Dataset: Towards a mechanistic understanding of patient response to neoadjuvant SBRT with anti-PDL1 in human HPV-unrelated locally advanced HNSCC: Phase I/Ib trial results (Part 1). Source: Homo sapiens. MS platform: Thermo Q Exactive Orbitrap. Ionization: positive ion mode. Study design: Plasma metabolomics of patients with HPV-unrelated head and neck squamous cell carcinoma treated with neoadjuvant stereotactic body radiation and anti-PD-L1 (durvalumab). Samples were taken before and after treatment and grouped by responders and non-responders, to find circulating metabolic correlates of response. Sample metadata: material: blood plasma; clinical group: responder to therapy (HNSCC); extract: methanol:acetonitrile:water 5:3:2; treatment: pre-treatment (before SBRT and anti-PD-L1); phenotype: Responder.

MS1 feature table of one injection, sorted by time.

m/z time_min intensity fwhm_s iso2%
198.001 0.05 2.1e4 2 -
131.070 0.05 2.6e4 29 -
159.065 0.05 2.1e4 5 -
411.093 0.07 2.1e4 3 -
112.967 0.07 2.1e4 3 -
207.033 0.09 1.9e4 3 -
611.186 0.09 2.0e4 3 -
111.522 0.10 2.8e4 3 -
539.146 0.10 2.2e4 13 -
124.041 0.10 2.1e4 15 -
171.076 0.10 1.9e4 4 -
126.990 0.11 2.0e4 8 -
73.029 0.11 1.9e4 3 -
115.095 0.12 1.8e4 5 -
129.055 0.14 1.3e5 10 -
174.113 0.14 2.3e4 5 -
198.001 0.14 2.8e4 7 -
181.988 0.14 2.4e4 2 -
126.537 0.14 2.3e4 11 -
194.081 0.14 2.2e4 8 -
359.028 0.14 2.2e4 6 -
141.979 0.14 2.2e4 6 -
188.128 0.14 2.1e4 7 -
201.149 0.14 2.1e4 24 -
125.043 0.14 2.1e4 11 -
72.938 0.14 2.1e4 11 -
118.066 0.14 2.0e4 10 -
337.075 0.14 1.9e4 4 -
172.170 0.14 1.9e4 12 -
193.122 0.14 1.9e4 2 -
83.040 0.15 2.3e4 10 -
168.055 0.15 2.0e4 6 -
70.041 0.16 2.3e4 2 -
411.094 0.16 2.3e4 11 -
111.522 0.20 2.3e4 13 -
215.164 0.20 1.9e4 5 -
118.035 0.20 1.9e4 3 -
482.154 0.20 2.8e4 25 -
207.033 0.20 2.5e4 9 -
142.939 0.20 2.2e4 12 -
168.102 0.20 2.1e4 13 -
187.133 0.20 2.1e4 6 -
213.149 0.20 2.1e4 11 -
253.216 0.20 2.0e4 10 -
171.076 0.21 2.1e4 3 -
120.081 0.21 2.0e4 5 -
139.963 0.21 2.0e4 3 -
90.977 0.21 1.9e4 5 -
140.996 0.22 2.1e4 6 -
184.097 0.22 2.2e4 7 -
153.055 0.25 1.9e4 6 -
163.940 0.25 1.8e4 7 -
119.086 0.25 1.7e4 4 -
130.159 0.26 1.8e4 5 -
153.998 0.26 2.3e4 19 -
331.284 0.26 2.0e4 5 -
118.035 0.26 2.0e4 8 -
221.118 0.26 1.7e4 2 -
658.225 0.27 2.5e4 7 -
129.055 0.28 1.1e5 3 -
595.136 0.28 2.1e4 3 -
188.128 0.28 1.8e4 2 -
146.060 0.28 1.8e4 8 -
164.071 0.28 1.8e4 5 -
107.086 0.28 2.3e4 7 -
174.977 0.28 2.2e4 14 -
227.164 0.28 2.1e4 7 -
113.097 0.28 1.6e4 5 -
116.972 0.30 2.3e4 26 -
129.091 0.30 2.1e4 5 -
120.081 0.30 1.9e4 3 -
198.001 0.30 1.9e4 4 -
87.005 0.30 2.4e4 8 -
200.201 0.30 1.9e4 6 -
141.102 0.30 1.8e4 4 -
107.071 0.33 2.3e4 11 -
129.055 0.34 1.0e5 3 -
94.066 0.34 2.6e4 15 -
113.108 0.34 2.5e4 10 -
124.041 0.34 2.1e4 3 -
213.983 0.35 2.6e4 23 -
121.040 0.35 2.6e4 23 -
90.977 0.35 2.5e4 3 -
130.159 0.35 1.8e4 6 -
125.043 0.35 1.6e4 3 -
129.139 0.35 2.7e4 7 -
133.101 0.35 2.1e4 15 -
150.091 0.35 2.1e4 5 -
613.163 0.35 1.9e4 5 -
129.055 0.37 1.0e5 4 -
138.995 0.37 2.2e4 16 -
193.122 0.37 2.1e4 12 -
227.164 0.37 1.9e4 6 -
120.066 0.38 2.5e4 26 -
159.006 0.38 2.2e4 9 -
180.102 0.38 2.2e4 13 -
85.085 0.38 2.2e4 10 -
182.058 0.38 2.1e4 6 -
129.103 0.38 2.1e4 17 -
331.284 0.38 2.0e4 4 -
263.149 0.38 1.8e4 4 -
188.100 0.39 2.3e4 12 -
411.094 0.39 2.3e4 9 -
179.107 0.39 2.1e4 10 -
187.133 0.39 2.0e4 12 -
200.201 0.39 2.0e4 9 -
184.097 0.39 2.5e4 15 -
133.975 0.39 2.4e4 10 -
207.985 0.39 2.4e4 8 -
120.081 0.39 2.1e4 11 -
140.996 0.39 2.1e4 4 -
188.128 0.39 1.8e4 8 -
118.035 0.40 2.4e4 8 -
102.533 0.41 3.0e4 13 -
109.065 0.41 1.8e4 4 -
163.940 0.41 1.7e4 3 -
197.117 0.42 2.7e4 23 -
108.518 0.42 2.6e4 24 -
359.029 0.42 2.2e4 7 -
129.055 0.43 1.0e5 2 -
163.112 0.43 1.8e4 8 -
123.049 0.44 2.2e4 11 -
112.967 0.45 1.9e4 5 -
613.163 0.45 1.7e4 4 -
129.091 0.46 1.9e4 5 -
129.139 0.46 2.7e4 5 -
730.245 0.46 2.0e4 8 -
129.055 0.48 1.1e5 4 -
224.128 0.48 2.8e4 13 -
169.998 0.48 2.6e4 16 -
198.001 0.48 2.4e4 11 -
193.122 0.48 1.9e4 3 -
159.065 0.48 1.9e4 3 -
71.050 0.48 1.9e4 3 -
140.996 0.48 1.9e4 3 -
182.058 0.48 1.9e4 5 -
125.043 0.48 1.9e4 2 -
180.102 0.49 2.1e4 5 -
172.170 0.49 1.8e4 7 -
595.136 0.51 2.2e4 12 -
166.050 0.51 2.2e4 9 -
267.268 0.51 1.7e4 4 -
194.081 0.51 1.9e4 5 -
115.958 0.54 1.3e5 2 -
186.019 0.55 2.9e5 3 -
188.023 0.55 2.7e5 3 -
107.031 0.55 2.4e5 2 -
170.012 0.55 2.2e5 2 -
136.001 0.55 2.1e5 2 -
193.002 0.55 2.1e5 2 -
147.999 0.55 2.1e5 1 -
172.046 0.55 1.9e5 2 -
133.968 0.55 1.9e5 2 -
177.007 0.55 1.6e5 3 -
193.028 0.55 1.6e5 2 -
144.992 0.55 1.6e5 3 -
155.013 0.55 1.3e5 2 -
158.981 0.55 1.3e5 2 -
169.529 0.55 1.3e5 2 -
103.521 0.55 1.2e5 1 -
280.063 0.55 1.1e5 2 -
198.011 0.55 1.0e5 2 -
184.003 0.55 9.1e4 2 -
325.061 0.55 9.0e4 2 -
509.189 0.55 6.1e4 14 -
302.003 0.55 2.3e5 2 -
170.041 0.55 2.3e5 2 -
177.051 0.55 2.2e5 2 -
184.030 0.55 2.2e5 2 -
149.016 0.55 2.2e5 3 -
142.054 0.55 2.1e5 3 -
98.035 0.55 1.9e5 2 -
165.071 0.55 1.8e5 3 -
177.024 0.55 1.8e5 2 -
161.014 0.55 1.8e5 2 -
118.548 0.55 1.8e5 2 -
107.040 0.55 1.6e5 2 -
140.011 0.55 1.5e5 2 -
89.546 0.55 1.4e5 2 -
288.052 0.55 1.4e5 2 -
325.019 0.55 1.4e5 2 -
165.051 0.55 1.3e5 2 -
159.014 0.55 1.3e5 2 -
119.988 0.55 1.3e5 2 -
95.543 0.55 1.2e5 3 -
161.030 0.55 1.2e5 2 -
244.947 0.55 1.1e5 2 -
174.995 0.55 1.0e5 2 -
158.021 0.55 7.2e4 1 -
92.044 0.56 1.3e5 2 -
99.045 0.56 1.1e5 1 -
92.542 0.56 1.2e5 2 -
247.948 0.57 2.4e5 2 -
197.041 0.57 2.0e5 2 -
80.035 0.57 1.6e5 3 -
103.549 0.57 1.5e5 2 -
174.025 0.57 1.4e5 2 -
73.029 0.57 1.3e5 2 -
231.065 0.58 2.9e5 2 -
96.535 0.58 2.8e5 3 -
168.513 0.58 2.7e5 1 -
101.053 0.58 2.4e5 3 -
159.024 0.58 2.1e5 2 -
88.953 0.58 2.0e5 1 -
291.976 0.58 1.7e5 1 -
276.954 0.58 1.6e5 1 -
65.012 0.58 1.6e5 2 -
411.093 0.58 1.5e5 6 -
337.075 0.58 1.4e5 5 -
326.931 0.58 1.4e5 2 -
106.005 0.58 1.3e5 2 -
113.036 0.58 2.9e5 3 -
104.532 0.58 2.9e5 2 -
309.131 0.58 2.7e5 2 -
91.529 0.58 2.7e5 1 -
332.948 0.58 2.6e5 2 -
80.989 0.58 2.6e5 2 -
157.029 0.58 2.5e5 2 -
124.544 0.58 2.5e5 2 -
180.044 0.58 2.4e5 2 -
106.964 0.58 2.3e5 1 -
143.011 0.58 2.3e5 2 -
301.141 0.58 2.3e5 6 -
177.996 0.58 2.3e5 2 -
106.992 0.58 2.3e5 2 -
485.112 0.58 2.2e5 6 -
126.983 0.58 2.2e5 2 -
103.532 0.58 2.0e5 1 -
155.505 0.58 1.9e5 2 -
427.067 0.58 1.8e5 4 -
321.035 0.58 1.4e5 2 -
634.150 0.58 1.2e5 4 -
88.521 0.58 1.0e5 4 -
112.038 0.58 1.0e5 2 -
261.961 0.59 2.8e5 2 -
67.511 0.59 2.8e5 2 -
113.529 0.59 2.8e5 2 -
501.086 0.59 2.6e5 2 -
674.851 0.59 2.5e5 1 -
649.124 0.59 2.3e5 3 -
134.013 0.59 2.1e5 2 -
93.025 0.59 1.9e5 2 -
253.047 0.59 1.9e5 2 -
804.807 0.59 1.8e5 1 -
90.020 0.59 1.7e5 2 -
70.512 0.59 1.7e5 1 -
74.976 0.59 1.7e5 2 -
633.149 0.59 1.6e5 6 -
560.132 0.59 1.5e5 3 -
97.029 0.59 1.4e5 4 -
375.006 0.59 1.4e5 1 -
486.113 0.59 1.2e5 4 -
456.844 0.59 2.0e5 2 -
742.838 0.59 2.0e5 1 -
292.915 0.59 2.0e5 2 -
728.794 0.59 1.5e5 1 -
524.832 0.59 1.5e5 1 -
612.881 0.60 2.8e5 1 -
916.781 0.60 2.8e5 2 -
544.894 0.60 2.6e5 2 -
699.854 0.60 2.0e5 1 -
660.806 0.60 1.8e5 1 -
817.809 0.60 1.7e5 1 -
313.036 0.60 2.4e5 3 -
741.835 0.60 1.9e5 1 -
749.823 0.60 1.7e5 1 -
896.793 0.61 2.8e5 2 -
736.856 0.61 2.1e5 1 -
668.869 0.61 1.8e5 1 -
155.079 0.61 3.0e5 5 -
768.804 0.61 3.0e5 1 -
836.792 0.61 2.9e5 1 -
286.952 0.61 2.9e5 3 -
642.862 0.61 2.7e5 2 -
559.131 0.61 2.7e5 5 -
658.836 0.61 2.7e5 1 -
700.817 0.61 2.6e5 1 -
886.759 0.61 2.6e5 1 -
964.779 0.61 2.5e5 1 -
192.910 0.61 2.3e5 2 -
183.110 0.61 2.3e5 2 -
888.804 0.61 2.2e5 1 -
342.860 0.61 2.2e5 1 -
880.818 0.61 2.1e5 2 -
205.092 0.61 2.1e5 2 -
608.868 0.61 2.0e5 2 -
616.856 0.61 1.8e5 1 -
336.015 0.61 1.7e5 2 -
185.042 0.61 1.7e5 4 -
193.035 0.61 1.5e5 2 -
914.811 0.61 1.5e5 1 -
343.025 0.61 1.3e5 2 -
381.023 0.61 1.2e5 2 -
651.121 0.61 1.0e5 2 -
872.831 0.61 7.8e4 1 -
170.092 0.62 2.7e5 4 -
328.884 0.62 2.3e5 2 -
79.990 0.62 2.3e5 2 -
276.871 0.62 2.1e5 1 -
668.823 0.62 2.0e5 1 -
527.928 0.62 2.0e5 1 -
175.144 0.62 2.0e5 2 -
844.780 0.62 1.9e5 2 -
301.962 0.62 1.9e5 2 -
954.747 0.62 1.7e5 1 -
663.902 0.62 1.4e5 1 -
912.767 0.62 1.4e5 1 -
474.940 0.62 1.3e5 2 -
84.912 0.62 1.2e5 2 -
216.015 0.62 1.2e5 2 -
132.987 0.62 1.2e5 2 -
255.120 0.62 1.1e5 2 -
406.952 0.62 1.1e5 2 -
189.135 0.62 1.1e5 2 -
449.011 0.62 8.9e4 2 -
624.845 0.62 2.9e5 1 -
391.952 0.62 2.9e5 1 -
275.001 0.62 2.9e5 1 -
305.960 0.62 2.5e5 1 -
475.914 0.62 2.5e5 1 -
708.806 0.62 2.2e5 2 -
280.092 0.63 2.7e5 3 -
202.006 0.63 1.8e5 1 -
85.077 0.63 1.5e5 3 -
222.988 0.63 1.5e5 2 -
316.986 0.63 2.9e5 1 -
308.954 0.63 2.6e5 1 -
284.995 0.63 2.5e5 4 -
399.090 0.63 2.5e5 1 -
306.977 0.63 2.5e5 3 -
139.531 0.63 2.3e5 2 -
229.980 0.63 2.2e5 1 -
236.041 0.63 2.1e5 1 -
114.893 0.63 2.0e5 2 -
192.999 0.63 1.7e5 3 -
220.557 0.63 1.4e5 3 -
256.821 0.64 2.9e5 1 -
441.075 0.64 2.7e5 2 -
264.973 0.64 2.7e5 2 -
212.839 0.64 2.6e5 2 -
140.904 0.64 2.6e5 3 -
158.040 0.64 2.3e5 1 -
207.998 0.64 2.3e5 2 -
365.105 0.64 2.2e5 2 -
214.836 0.64 2.1e5 2 -
214.059 0.64 2.1e5 3 -
254.824 0.64 1.8e5 2 -
334.944 0.64 1.8e5 2 -
174.020 0.64 1.7e5 2 -
130.526 0.64 1.5e5 3 -
157.061 0.64 1.5e5 4 -
141.066 0.64 2.5e5 2 -
367.121 0.64 1.9e5 1 -
154.880 0.64 1.2e5 2 -
234.981 0.65 2.4e5 2 -
142.047 0.65 1.8e5 3 -
143.082 0.65 1.4e5 2 -
87.056 0.65 1.2e5 3 -
178.086 0.66 2.9e5 1 -
255.038 0.66 2.8e5 2 -
219.047 0.66 2.7e5 2 -
69.071 0.66 2.7e5 1 -
246.090 0.66 2.6e5 2 -
205.082 0.66 2.5e5 5 -
91.055 0.66 2.4e5 2 -
186.019 0.66 2.0e5 2 -
180.087 0.66 2.0e5 4 -
174.149 0.66 1.9e5 1 -
113.035 0.66 1.9e5 2 -
406.108 0.66 1.8e5 1 -
97.077 0.66 1.7e5 11 -
370.073 0.66 1.6e5 4 -
87.045 0.66 1.6e5 2 -
181.009 0.66 1.5e5 2 -
279.987 0.66 1.5e5 2 -
221.092 0.66 1.5e5 1 -
87.094 0.66 1.5e5 1 -
107.050 0.66 1.4e5 1 -
227.064 0.66 1.4e5 3 -
115.051 0.66 1.2e5 2 -
441.109 0.66 1.1e5 2 -
392.055 0.66 1.1e5 2 -
277.104 0.66 9.8e4 1 -
257.074 0.66 2.7e5 3 -
178.134 0.66 2.6e5 2 -
187.097 0.66 2.2e5 68 -
111.537 0.66 2.2e5 2 -
188.035 0.66 1.9e5 2 -
249.045 0.66 1.6e5 3 -
100.113 0.66 1.1e5 2 -
370.052 0.66 9.7e4 3 -
97.534 0.67 3.0e5 2 -
158.003 0.67 2.2e5 2 -
260.106 0.67 2.0e5 2 -
110.020 0.67 1.8e5 3 -
149.060 0.67 1.8e5 3 -
182.985 0.67 1.5e5 3 -
131.049 0.67 1.2e5 2 -
100.029 0.67 1.2e5 2 -
199.991 0.67 1.0e5 2 -
